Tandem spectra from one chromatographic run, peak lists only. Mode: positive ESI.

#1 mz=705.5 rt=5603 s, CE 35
strong (>30%): 247.2 279.1 291.3 335.1 579.5 617.4 661.5
medium (5-30%): 221.0 235.2 261.2 265.2 299.1 309.1 317.1 333.6 343.4 357.3 377.1 425.1 513.0 519.2 573.3 599.2 652.4 660.0 686.6 687.5 688.1

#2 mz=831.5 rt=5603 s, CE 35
strong (>30%): 309.6 449.3 497.4 513.3 599.5 609.7 623.0 688.5 745.7 746.7 813.9
medium (5-30%): 265.2

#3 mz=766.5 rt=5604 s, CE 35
strong (>30%): 749.3
medium (5-30%): 291.2 623.3 705.4
weak (<5%): 247.2 265.2 273.3 289.1 309.1 317.3 335.2 353.3 397.3 441.2 485.1 529.3 557.5 617.2 643.2 661.1 750.0

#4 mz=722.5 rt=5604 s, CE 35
strong (>30%): 705.3
medium (5-30%): 291.3
weak (<5%): 255.1 261.3 265.2 279.2 296.6 309.0 317.3 335.2 353.1 397.2 423.0 441.2 485.3 529.5 573.5 579.3 617.3 661.4 687.1

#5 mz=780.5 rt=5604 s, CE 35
strong (>30%): 749.3
medium (5-30%): 291.2 309.1 335.3 403.3 491.6 661.4 701.4 705.3 739.6 762.3
weak (<5%): 297.7 315.4 371.2 393.3 396.5 411.2 422.4 441.5 447.4 485.6 495.4 529.4 562.5 580.3 618.5 744.2 749.9

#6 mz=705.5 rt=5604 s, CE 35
strong (>30%): 247.2 291.2 309.1 335.3 353.2 447.4 469.3 485.1 529.6 579.4 617.5 661.4 686.8
medium (5-30%): 255.3 289.4 308.5 317.3 333.3 358.7 367.1 387.4 441.4 495.0 534.6 573.1 588.1 616.9 669.4

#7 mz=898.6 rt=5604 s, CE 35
strong (>30%): 881.4
medium (5-30%): 422.7 731.2
weak (<5%): 297.1 353.0 365.5 399.1 441.4 447.4 467.5 474.7 485.6 487.4 494.7 529.4 557.2 700.6 749.6 755.5 763.0 771.8 779.3 793.2 837.3 880.4 889.6

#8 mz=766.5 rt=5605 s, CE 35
strong (>30%): 749.3
medium (5-30%): 291.3
weak (<5%): 247.3 265.0 304.9 309.1 317.3 335.1 343.1 352.9 379.0 397.1 423.0 441.1 485.2 511.0 513.2 529.1 555.3 617.3 623.3 661.2 705.4 731.4

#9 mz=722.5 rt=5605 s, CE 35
strong (>30%): 705.4
medium (5-30%): 291.3
weak (<5%): 254.8 265.0 309.2 335.3 341.0 425.3 441.5 469.2 510.8 573.4 579.2 617.1 622.6 661.7 686.5

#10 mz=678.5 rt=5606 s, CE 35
strong (>30%): 661.4
medium (5-30%): 279.1 291.2 335.2
weak (<5%): 219.0 235.2 247.1 309.4 310.9 343.1 397.3 434.8 469.0 517.5 535.3 555.0 557.5 560.3 573.3 617.4

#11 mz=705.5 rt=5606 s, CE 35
strong (>30%): 291.4 309.1 334.6 335.4 574.2 579.3 661.5
medium (5-30%): 247.2 255.1 261.1 289.6 304.3 305.3 315.5 317.1 350.3 353.3 378.6 397.2 425.2 447.2 465.1 491.3 513.4 541.3 609.4 617.5 688.5

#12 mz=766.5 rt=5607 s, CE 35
strong (>30%): 749.3
medium (5-30%): 291.3
weak (<5%): 247.3 265.1 279.1 289.2 309.1 317.3 323.0 335.3 353.1 379.2 397.2 441.3 485.2 529.3 617.4 623.4 661.3 705.4 731.2

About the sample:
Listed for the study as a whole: food metagenome, blank sample
MS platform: LTQ-FT (Thermo Fisher Scientific)
Run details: organism: food metagenome; food: Cheese (Parmesan)
Data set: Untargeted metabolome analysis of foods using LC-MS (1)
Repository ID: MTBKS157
